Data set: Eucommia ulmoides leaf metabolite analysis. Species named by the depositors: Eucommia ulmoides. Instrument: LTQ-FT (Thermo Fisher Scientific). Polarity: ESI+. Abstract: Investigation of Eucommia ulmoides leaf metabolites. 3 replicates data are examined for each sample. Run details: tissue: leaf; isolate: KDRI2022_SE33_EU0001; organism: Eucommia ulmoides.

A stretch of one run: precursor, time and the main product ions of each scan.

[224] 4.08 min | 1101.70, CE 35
339.16=5
391.24=3
485.34=21
486.29=4
504.33=4
536.16=3
598.41=2
607.43=6
632.50=4
647.38=20
665.34=100
745.35=2
834.29=3
873.60=2
891.68=7
892.59=3
970.62=5
988.18=3
988.81=2
1043.56=22
1083.61=23

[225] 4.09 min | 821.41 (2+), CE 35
396.26=15
421.21=15
478.35=24
577.43=14
648.33=24
659.64=17
668.50=89
673.65=14
676.94=26
682.57=84
691.00=32
724.98=30
733.47=21
738.96=63
747.17=12
748.02=12
790.81=16
791.93=16
798.90=19
799.59=22
803.75=24
804.51=53
812.74=100
813.57=17
962.44=18
1059.57=14
1070.46=14
1133.50=41
1134.63=15
1141.53=17
1169.43=43
1170.56=20
1226.48=47
1227.63=23
1246.62=51
1247.78=20

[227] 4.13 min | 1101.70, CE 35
339.30=6
357.22=2
372.21=2
391.36=3
485.33=9
486.31=5
504.23=2
536.34=3
598.30=4
607.32=9
619.46=2
632.34=4
647.27=23
664.72=3
665.38=100
834.55=3
859.50=2
891.42=4
892.28=4
970.29=6
988.40=3
1043.47=15
1073.26=3
1083.56=26

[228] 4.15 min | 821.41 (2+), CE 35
396.32=17
421.26=21
478.28=30
577.40=19
648.43=27
659.90=25
668.44=70
669.56=21
674.03=23
676.91=22
677.61=17
682.50=97
683.54=26
690.87=23
691.54=27
693.52=18
702.10=17
725.08=38
733.61=53
739.05=64
791.60=22
799.19=43
804.41=100
812.42=59
813.14=99
962.44=29
1070.59=21
1133.53=43
1134.64=21
1169.54=48
1170.50=47
1226.51=67
1227.52=49
1228.56=17
1246.64=51
1247.64=32

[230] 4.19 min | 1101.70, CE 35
339.37=4
391.20=3
485.33=18
486.25=4
504.44=9
514.19=2
598.55=2
607.38=10
619.12=3
632.38=5
647.32=31
665.26=100
745.35=4
834.30=2
891.53=2
892.34=4
1043.44=20
1083.59=27

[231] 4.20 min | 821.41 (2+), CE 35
396.22=16
478.37=24
577.31=19
600.99=13
648.38=13
659.97=19
668.51=53
669.53=14
673.57=14
677.07=22
682.55=82
691.13=22
693.51=11
702.02=19
725.06=22
725.85=16
730.28=12
733.58=30
739.01=42
739.75=21
799.27=27
803.79=15
804.64=70
812.35=32
813.09=100
962.47=16
1070.46=11
1133.55=25
1134.52=25
1135.54=10
1169.46=52
1170.52=17
1226.58=42
1227.50=27
1246.53=35
1247.58=22

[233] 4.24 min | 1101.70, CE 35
339.14=4
391.45=3
485.34=15
486.30=7
514.34=2
607.30=9
632.39=3
647.31=25
665.31=100
745.47=5
834.51=2
875.44=2
891.44=7
892.36=5
988.51=5
1043.36=17
1073.67=2
1083.55=23

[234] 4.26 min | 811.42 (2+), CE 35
308.17=4
439.30=2
538.25=2
626.34=2
665.86=5
666.48=14
680.19=66
681.01=20
722.80=19
723.56=6
728.06=9
736.50=56
737.11=100
737.97=6
788.32=18
789.06=8
793.33=6
794.13=8
802.09=7
994.46=3
995.53=4
1065.47=7
1066.46=8
1164.54=15
1165.53=18
1166.62=7
1221.60=4
1222.60=9
1223.57=4

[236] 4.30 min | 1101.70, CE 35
339.10=3
357.01=3
391.46=3
485.25=19
486.21=8
504.26=5
514.30=2
598.42=3
607.21=9
619.22=2
632.47=6
647.19=31
665.35=100
712.52=2
857.15=2
859.34=3
873.54=2
891.24=4
892.26=6
970.62=6
988.35=3
1043.33=19
1073.36=3
1083.48=29

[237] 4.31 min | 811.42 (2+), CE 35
666.23=19
667.05=4
671.88=3
680.23=50
681.01=17
722.76=13
723.56=6
728.06=10
736.79=100
737.64=31
788.52=24
789.51=3
793.20=4
793.93=7
802.07=8
994.46=3
995.48=3
1065.68=4
1066.55=8
1067.52=3
1164.53=10
1165.58=18
1166.61=6
1221.43=4
1222.51=8
1223.65=3

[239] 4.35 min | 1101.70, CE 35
339.23=4
357.29=2
485.26=16
486.25=11
504.32=8
514.23=4
535.44=2
598.42=2
607.25=12
632.23=3
637.45=3
647.39=28
665.34=100
745.45=5
833.55=2
859.60=3
875.45=3
891.49=9
892.48=5
988.49=8
1043.41=15
1073.73=2
1083.62=33

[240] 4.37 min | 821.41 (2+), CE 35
396.18=15
421.33=11
478.24=20
577.20=13
583.36=15
648.41=15
668.54=44
676.78=11
682.50=79
691.11=25
694.04=11
702.16=22
725.06=13
730.60=10
733.34=15
734.10=14
739.00=61
791.62=12
799.11=21
803.82=12
804.66=58
812.78=100
813.70=23
962.41=16
1059.52=12
1070.41=16
1133.57=24
1134.55=18
1141.54=11
1169.47=35
1170.52=15
1226.53=33
1227.47=20
1246.63=35
1247.58=25
1363.55=10

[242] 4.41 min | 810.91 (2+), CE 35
308.18=3
666.07=16
680.08=55
680.98=4
722.43=6
723.08=7
727.73=5
736.57=100
737.40=11
788.11=19
793.08=8
794.01=3
801.66=4
994.42=4
995.38=2
1065.49=8
1066.48=5
1164.51=17
1165.54=10
1166.58=2
1221.54=7
1222.58=4

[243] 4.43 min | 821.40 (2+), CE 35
396.20=26
421.31=13
478.25=24
577.46=14
648.36=21
659.77=13
668.29=40
668.96=28
673.68=16
676.86=24
682.41=85
690.79=22
691.43=14
701.79=17
725.06=35
733.61=29
739.11=40
790.66=13
795.87=11
798.94=28
799.55=15
803.83=23
804.70=56
812.76=100
813.62=12
962.53=15
1070.39=14
1133.53=25
1134.54=18
1141.59=14
1169.46=44
1170.38=16
1226.69=35
1227.59=21
1246.68=38
1247.63=17

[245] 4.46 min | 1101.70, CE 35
339.35=5
391.46=3
485.26=12
486.23=7
504.31=6
514.27=4
598.45=7
607.30=8
619.32=3
632.44=3
647.39=31
665.35=100
746.48=3
834.35=3
873.92=2
875.37=3
891.48=6
892.42=3
970.45=11
988.50=2
1043.38=13
1083.64=30

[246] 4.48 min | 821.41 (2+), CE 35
396.19=27
478.32=30
577.39=16
648.33=27
659.63=15
668.53=80
677.16=41
682.51=100
691.03=26
693.50=21
707.43=12
725.08=49
733.70=42
738.82=28
739.49=15
747.58=15
791.10=12
795.70=15
798.91=19
799.53=17
804.21=90
805.06=15
812.43=53
813.07=87
962.57=23
1070.40=15
1133.51=45
1134.51=21
1141.55=17
1169.48=54
1170.56=21
1226.58=46
1227.56=31
1246.65=54
1247.68=25
1363.58=15

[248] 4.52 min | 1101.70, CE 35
339.19=6
372.23=3
391.31=3
485.32=17
486.34=4
504.42=5
607.24=12
632.35=5
647.35=35
665.34=100
712.31=2
745.33=4
873.57=2
891.45=5
970.42=6
1042.96=2
1043.58=16
1073.48=3
1083.58=29

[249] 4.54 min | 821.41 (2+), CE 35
396.25=23
421.27=15
478.37=21
577.43=14
583.43=14
648.31=16
660.06=17
668.56=71
669.48=24
673.70=15
677.26=37
682.48=82
683.34=13
690.84=17
693.59=15
702.08=24
724.94=25
725.98=16
733.51=25
739.08=55
747.58=17
799.14=25
800.28=13
804.26=54
804.93=28
812.43=59
813.09=100
1070.41=17
1133.49=41
1134.50=18
1169.61=43
1170.55=18
1226.48=46
1227.56=31
1246.55=40
1247.61=30

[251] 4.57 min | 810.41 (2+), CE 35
308.16=3
421.29=2
439.19=2
456.33=3
538.40=2
666.04=18
671.47=3
679.99=71
681.27=3
722.57=18
727.62=7
736.36=100
736.97=42
780.41=3
788.02=25
793.12=11
793.90=3
994.42=6
1065.44=12
1066.59=5
1164.50=25
1165.57=11
1221.62=11
1222.54=6

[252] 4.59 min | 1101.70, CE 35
339.16=5
372.32=4
485.26=20
486.32=6
504.24=2
514.41=4
536.21=3
598.41=3
607.29=10
632.20=5
647.34=32
665.29=100
745.49=3
834.49=3
875.38=2
891.45=4
892.51=4
970.48=5
988.39=3
1043.40=18
1073.56=3
1083.64=23

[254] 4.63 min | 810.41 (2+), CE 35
308.19=2
456.20=2
538.35=2
665.98=18
671.13=3
680.01=50
722.59=16
727.71=5
736.53=100
788.02=16
793.14=10
994.44=4
995.55=2
1065.52=8
1066.57=3
1164.53=22
1165.63=8
1221.55=8
1222.57=3

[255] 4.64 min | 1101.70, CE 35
339.07=7
357.27=4
372.32=2
485.32=16
486.45=7
504.30=6
598.49=2
607.34=8
619.42=3
632.36=4
647.36=29
665.35=100
834.33=5
875.35=3
891.37=4
892.44=8
988.40=3
1043.36=18
1073.64=3
1083.66=23

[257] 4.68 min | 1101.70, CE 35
339.03=4
357.05=2
391.35=2
485.27=14
486.31=8
504.21=3
536.18=3
598.55=2
607.30=7
619.25=3
632.42=4
647.33=23
665.29=100
712.32=2
745.40=2
834.51=2
891.35=4
892.40=7
970.39=3
988.37=4
1043.46=19
1083.60=20

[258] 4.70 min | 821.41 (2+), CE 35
396.30=15
478.32=22
577.33=14
583.38=14
648.50=22
668.51=63
673.65=12
677.13=30
682.23=61
682.89=24
691.06=27
693.59=25
701.98=22
725.23=27
733.69=28
738.81=38
739.52=16
795.99=12
798.90=23
799.52=14
803.99=40
804.63=50
812.69=100
813.45=14
962.42=19
1059.53=12
1070.51=13
1133.65=39
1134.62=15
1141.53=13
1169.51=39
1170.52=21
1226.54=63
1227.62=26
1246.67=38
1247.68=22

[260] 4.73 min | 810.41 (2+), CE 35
308.21=3
456.26=2
538.34=2
666.06=16
680.02=56
722.60=11
727.67=6
736.53=100
787.82=10
788.48=9
793.20=9
793.86=2
994.49=4
1065.48=8
1066.58=3
1164.51=21
1165.53=6
1221.56=9
1222.58=4
1358.65=2

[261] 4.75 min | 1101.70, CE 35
339.20=8
357.29=2
372.18=3
391.36=5
485.21=21
486.22=8
504.22=7
514.23=5
598.51=4
607.27=11
619.39=3
632.46=3
647.38=39
664.70=6
665.35=100
745.16=4
746.23=3
859.59=3
875.37=3
891.66=13
892.60=5
988.37=7
1043.48=19
1083.53=38

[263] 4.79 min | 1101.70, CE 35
339.27=4
357.28=2
391.27=3
485.28=19
486.19=10
504.23=4
536.17=3
599.09=2
607.33=14
619.31=3
632.12=2
647.36=35
665.33=100
745.60=4
874.15=2
891.33=6
892.20=7
970.55=4
988.67=6
1043.41=19
1083.56=26

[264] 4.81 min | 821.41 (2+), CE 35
396.36=15
421.38=23
478.27=15
577.29=16
583.43=16
648.44=25
660.21=24
668.27=41
668.88=29
673.73=22
676.91=32
682.56=100
690.77=20
691.57=16
693.19=23
702.06=26
725.33=36
730.22=17
733.46=37
734.07=21
739.00=66
799.17=34
803.80=27
804.59=58
812.38=69
813.07=67
1070.48=16
1133.52=38
1134.43=27
1141.64=18
1169.56=48
1170.53=31
1226.48=42
1227.50=29
1246.67=33
1247.68=20

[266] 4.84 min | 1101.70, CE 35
339.19=3
357.24=3
391.35=2
485.33=14
486.23=5
535.21=3
536.21=3
598.38=4
607.42=9
619.40=3
632.38=2
647.37=22
665.27=100
745.40=4
834.38=4
859.57=2
874.60=2
891.50=3
892.46=6
970.37=4
988.51=3
1043.45=15
1083.61=29

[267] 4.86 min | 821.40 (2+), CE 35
396.24=19
478.32=22
648.23=22
659.90=21
668.32=24
668.92=20
673.57=12
676.93=30
682.53=97
690.90=24
702.28=21
725.08=29
730.45=20
733.60=28
738.73=24
739.38=26
747.29=21
790.94=12
795.64=13
799.09=30
803.65=12
804.34=40
805.00=19
812.71=100
813.53=18
962.52=13
1070.47=11
1133.42=30
1134.50=20
1141.50=13
1169.48=58
1170.55=16
1226.54=49
1227.65=21
1246.55=46
1247.67=27

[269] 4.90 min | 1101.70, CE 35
339.35=7
372.43=3
485.31=25
486.28=6
504.30=5
514.21=2
536.33=3
607.33=10
632.09=4
637.49=2
647.20=30
665.30=100
745.59=2
834.29=3
859.29=2
874.45=3
891.24=6
892.31=7
970.53=5
988.65=4
1043.32=23
1073.58=3
1083.54=32

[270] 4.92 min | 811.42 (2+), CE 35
308.27=2
538.37=3
666.21=15
666.88=4
680.25=58
681.05=12
722.95=19
727.75=4
728.50=3
736.78=100
737.54=25
788.31=19
789.10=6
793.31=6
794.03=7
801.80=4
802.46=5
994.49=3
995.45=3
1065.52=5
1066.52=7
1164.52=12
1165.54=16
1166.52=5
1221.54=4
1222.57=7

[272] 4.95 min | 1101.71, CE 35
339.14=5
391.28=3
485.26=23
486.20=6
504.36=5
514.45=3
536.24=3
598.35=3
607.07=9
632.45=4
647.30=34
665.36=100
745.43=4
873.46=5
891.34=8
892.33=5
970.39=4
988.58=3
1043.46=22
1083.62=28

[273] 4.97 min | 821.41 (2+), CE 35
396.31=17
478.32=26
577.31=19
648.30=16
659.97=13
668.51=61
677.10=37
680.46=12
682.23=41
682.95=22
693.30=11
702.16=17
724.93=25
733.58=22
738.81=19
739.53=19
748.12=10
771.11=11
791.07=13
792.22=12
799.11=36
804.14=48
804.95=22
812.72=100
962.53=13
1059.54=13
1070.48=14
1133.60=26
1134.62=13
1169.47=32
1170.60=21
1226.53=41
1227.65=24
1246.60=38
1247.72=13
1363.62=13

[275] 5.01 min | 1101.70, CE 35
339.23=3
372.27=2
391.26=3
485.33=17
486.25=10
504.09=6
536.44=3
607.42=8
631.91=3
637.47=3
647.39=29
665.33=100
730.61=2
760.56=2
778.30=3
834.48=3
873.41=3
891.36=6
892.41=6
922.19=2
970.43=7
988.39=3
1043.47=14
1073.71=2
1083.53=35

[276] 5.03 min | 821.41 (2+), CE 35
396.16=18
478.32=23
648.48=19
668.56=100
673.62=24
677.10=41
680.21=14
682.26=67
682.91=38
690.80=23
725.12=38
733.60=41
738.81=45
739.53=31
790.73=18
798.88=33
799.58=24
800.66=14
804.31=90
805.01=20
812.67=95
844.51=14
962.43=26
1042.36=15
1070.46=18
1133.53=56
1134.56=23
1141.49=16
1142.51=18
1169.45=66
1170.41=19
1226.51=78
1227.58=37
1246.57=52
1247.51=23
1363.76=20

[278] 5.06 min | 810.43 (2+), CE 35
308.26=3
456.19=2
666.04=17
680.00=54
722.59=15
727.69=5
736.51=100
773.34=4
788.05=18
792.79=4
793.58=6
993.19=2
994.44=5
1065.46=9
1066.54=3
1164.52=20
1165.63=8
1221.56=9
1222.59=4

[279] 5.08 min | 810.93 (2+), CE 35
308.30=2
665.84=7
666.51=7
679.84=32
680.56=24
696.78=4
722.33=9
723.09=8
727.68=5
736.58=100
737.50=8
787.89=11
788.52=10
793.56=8
801.68=3
994.43=5
1065.51=7
1066.58=3
1164.56=16
1165.54=11
1221.57=8
1222.57=5

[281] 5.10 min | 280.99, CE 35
239.92=100
257.72=5

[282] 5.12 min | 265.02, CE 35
223.92=100
241.79=18
